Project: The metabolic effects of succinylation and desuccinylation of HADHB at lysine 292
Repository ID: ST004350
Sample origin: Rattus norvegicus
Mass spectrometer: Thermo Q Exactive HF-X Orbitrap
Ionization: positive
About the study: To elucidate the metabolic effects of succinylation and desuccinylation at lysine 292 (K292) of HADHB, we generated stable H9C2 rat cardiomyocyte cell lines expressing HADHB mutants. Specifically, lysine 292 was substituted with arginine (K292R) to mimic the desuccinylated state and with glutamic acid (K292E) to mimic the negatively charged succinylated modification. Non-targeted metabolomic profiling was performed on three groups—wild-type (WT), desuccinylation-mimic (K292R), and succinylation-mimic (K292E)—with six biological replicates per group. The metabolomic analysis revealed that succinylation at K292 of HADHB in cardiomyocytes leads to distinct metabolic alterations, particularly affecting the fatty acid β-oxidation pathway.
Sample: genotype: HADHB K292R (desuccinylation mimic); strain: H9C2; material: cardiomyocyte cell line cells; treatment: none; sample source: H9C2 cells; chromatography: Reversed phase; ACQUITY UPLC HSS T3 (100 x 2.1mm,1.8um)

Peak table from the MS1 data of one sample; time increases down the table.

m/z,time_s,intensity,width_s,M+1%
355.0703,388,3.4e6,10,-
149.1326,388,3.2e6,7,-
424.3285,388,3.0e6,6,-
183.0806,388,1.8e6,19,-
123.0682,388,1.7e6,4,-
304.2995,389,6.6e6,7,24
195.1231,389,5.5e6,5,-
546.3216,389,5.1e6,7,-
345.2040,389,3.9e6,5,-
237.1850,389,3.5e6,18,-
256.2639,389,3.4e6,10,-
279.2317,389,3.0e6,10,-
198.1857,389,2.9e6,8,-
738.5411,389,2.8e6,23,-
692.5641,389,2.0e6,12,-
311.2582,389,1.7e6,5,-
789.6101,389,1.2e6,10,-
604.2035,389,1.1e6,3,-
792.5839,390,8.5e6,4,-
236.1640,390,2.6e6,5,-
257.0996,390,2.6e6,5,-
239.1487,390,2.3e6,8,-
703.6322,390,2.1e6,10,-
203.1794,390,2.1e6,11,-
221.1897,390,1.6e6,10,-
500.3782,390,1.5e6,4,-
525.3749,390,6.1e6,40,-
794.6129,390,5.6e6,4,-
774.5324,390,5.5e6,19,63
468.3460,390,5.4e6,20,-
456.3527,390,4.3e6,5,-
778.5681,390,3.2e6,12,53
467.3312,390,2.7e6,31,-
417.2820,390,2.7e6,5,-
389.2288,390,2.6e6,5,-
161.0600,390,1.4e6,5,-
439.3206,390,1.4e6,5,-
83.3922,390,1.4e6,22,-
772.5168,390,1.2e6,8,-
396.3316,390,1.2e6,3,-
227.1261,390,9.9e5,7,-
191.1066,391,9.0e6,5,-
452.2779,391,6.2e6,7,26
278.2475,391,1.7e6,8,-
452.3123,391,1.5e6,7,-
395.3002,391,1.5e6,5,-
729.5896,392,7.7e6,25,-
215.1063,392,6.9e6,5,-
203.0707,392,5.9e6,5,-
219.1746,392,5.2e6,11,-
226.2169,392,3.3e6,6,-
676.5492,392,2.9e6,10,-
727.5476,392,2.9e6,13,-
79.9904,392,2.0e6,26,-
175.0759,392,1.9e6,5,-
237.1119,392,1.9e6,5,-
759.6566,392,1.4e6,16,-
123.5785,392,1.2e6,4,-
227.2010,393,4.7e6,6,-
437.3214,393,4.0e6,6,-
317.1891,393,3.1e6,5,-
318.1922,393,2.4e6,6,-
256.2995,393,1.8e6,17,-
129.1277,393,1.7e6,8,-
115.0756,393,1.6e6,18,-
227.0634,393,1.5e6,5,-
146.0189,393,1.5e6,11,-
722.5033,394,5.4e6,28,-
354.2852,394,3.1e6,5,-
312.3259,394,2.1e6,16,-
516.3031,394,2.1e6,5,-
270.2791,394,2.0e6,13,-
113.0351,394,1.6e6,8,-
190.1414,394,1.4e6,15,-
386.3268,394,6.7e6,6,27
78.1734,394,5.3e6,46,-
385.2733,394,4.4e6,7,32
120.9664,394,1.7e6,27,-
358.3684,394,1.7e6,16,-
542.3891,394,1.6e6,4,-
78.2875,394,1.5e6,18,-
144.0660,394,1.2e6,6,-
80.9486,394,1.1e6,7,-
776.5556,395,9.2e6,33,45
343.2920,395,7.2e6,4,-
770.5708,395,4.9e6,20,-
833.5847,395,2.7e6,21,-
247.2353,395,2.3e6,3,-
508.3776,395,2.3e6,17,-
247.1685,395,2.1e6,3,-
804.5509,395,2.1e6,19,-
429.1898,395,1.9e6,4,-
183.1744,395,1.9e6,11,-
791.5669,395,1.9e6,7,-
275.2004,395,1.6e6,3,-
704.5247,396,9.1e6,37,-
398.3116,396,5.1e6,6,-
745.5575,396,3.9e6,24,-
442.3367,396,3.4e6,7,-
719.5353,396,3.3e6,16,-
359.2908,396,3.3e6,5,-
740.5180,396,3.2e6,4,-
742.5758,396,3.2e6,8,-
342.2860,396,2.4e6,3,-
700.5269,396,2.2e6,28,-
90.3240,396,1.9e6,4,-
340.3399,396,1.8e6,6,-
715.5736,396,1.7e6,12,-
107.0707,396,1.4e6,4,-
249.1848,396,1.1e6,4,-
190.1501,396,1.0e6,7,-
374.3643,397,6.2e6,6,24
415.2436,397,3.7e6,11,-
194.1541,397,3.1e6,4,-
78.1762,397,2.6e6,40,-
269.1753,397,2.3e6,4,-
195.1379,397,2.3e6,4,-
723.5092,397,2.3e6,5,-
609.5236,397,1.8e6,22,-
819.6048,397,1.7e6,5,78
371.1007,397,1.5e6,22,-
185.1541,397,1.0e6,5,-
288.1999,397,9.6e6,13,17
675.5418,397,6.9e6,25,44
774.5398,397,5.6e6,17,-
678.5077,397,4.8e6,38,-
719.5975,397,3.8e6,22,-
832.5783,397,3.7e6,22,-
424.3431,397,2.6e6,4,-
723.5196,397,2.2e6,4,-
177.1272,397,1.9e6,4,-
709.5500,397,1.8e6,8,-
151.1120,397,1.2e6,11,-
81.6170,397,1.1e6,13,-
718.5315,398,8.5e6,38,-
807.5725,398,6.6e6,23,-
252.1589,398,5.6e6,4,-
834.6729,398,4.1e6,3,-
147.0804,398,3.6e6,7,-
81.3961,398,3.0e6,39,-
209.1535,398,2.9e6,5,-
564.2792,398,2.1e6,6,-
413.2858,398,2.1e6,5,-
183.1342,398,1.8e6,24,-
86.9505,398,1.8e6,23,-
761.6722,398,1.7e6,10,-
459.2711,398,1.7e6,5,-
84.3979,398,1.4e6,22,-
89.8439,398,9.6e5,7,-
768.5904,399,9.7e6,5,48
744.5475,399,8.9e6,21,49
461.3682,399,6.6e6,5,34
478.2948,399,6.4e6,8,-
238.0352,399,6.1e6,4,-
836.6171,399,5.9e6,40,44
81.3930,399,5.7e6,38,-
344.3013,399,5.3e6,5,-
874.6909,399,3.7e6,3,-
728.5175,399,3.6e6,9,-
84.5074,399,3.4e6,23,-
460.3615,399,3.2e6,5,-
81.5047,399,2.7e6,19,-
328.3034,399,2.4e6,4,-
78.2849,399,2.4e6,31,-
97.2976,399,2.1e6,3,-
78.5028,399,1.9e6,24,-
418.3288,399,1.8e6,4,-
159.1169,399,1.8e6,5,-
583.5065,399,1.6e6,20,-
189.6383,399,1.6e6,22,-
189.6468,399,1.5e6,14,-
84.6218,399,1.4e6,17,-
82.9506,399,1.3e6,22,-
718.5832,399,8.5e6,42,-
796.5881,399,5.7e6,18,41
327.2975,399,5.6e6,5,-
790.5795,399,5.1e6,12,53
326.2920,399,4.1e6,4,-
84.2836,399,4.1e6,23,-
412.3442,399,3.7e6,4,-
692.5641,399,3.1e6,7,-
566.3208,399,2.8e6,3,-
273.1693,399,2.3e6,3,-
84.6193,399,1.8e6,24,-
97.4093,399,1.7e6,3,-
761.5030,399,1.7e6,11,-
530.3222,399,1.6e6,5,-
183.1427,399,1.6e6,4,-
78.5051,399,1.6e6,19,-
89.8412,399,1.4e6,22,-
78.3972,399,1.3e6,23,-
161.1321,399,1.1e6,3,-
372.2925,400,6.1e6,27,-
437.3452,400,3.5e6,4,-
127.1117,400,3.4e6,4,-
224.0638,400,3.4e6,4,-
181.1223,400,3.2e6,5,-
105.0827,400,2.4e6,4,-
109.5858,400,1.3e6,3,-
339.3374,401,8.5e6,10,-
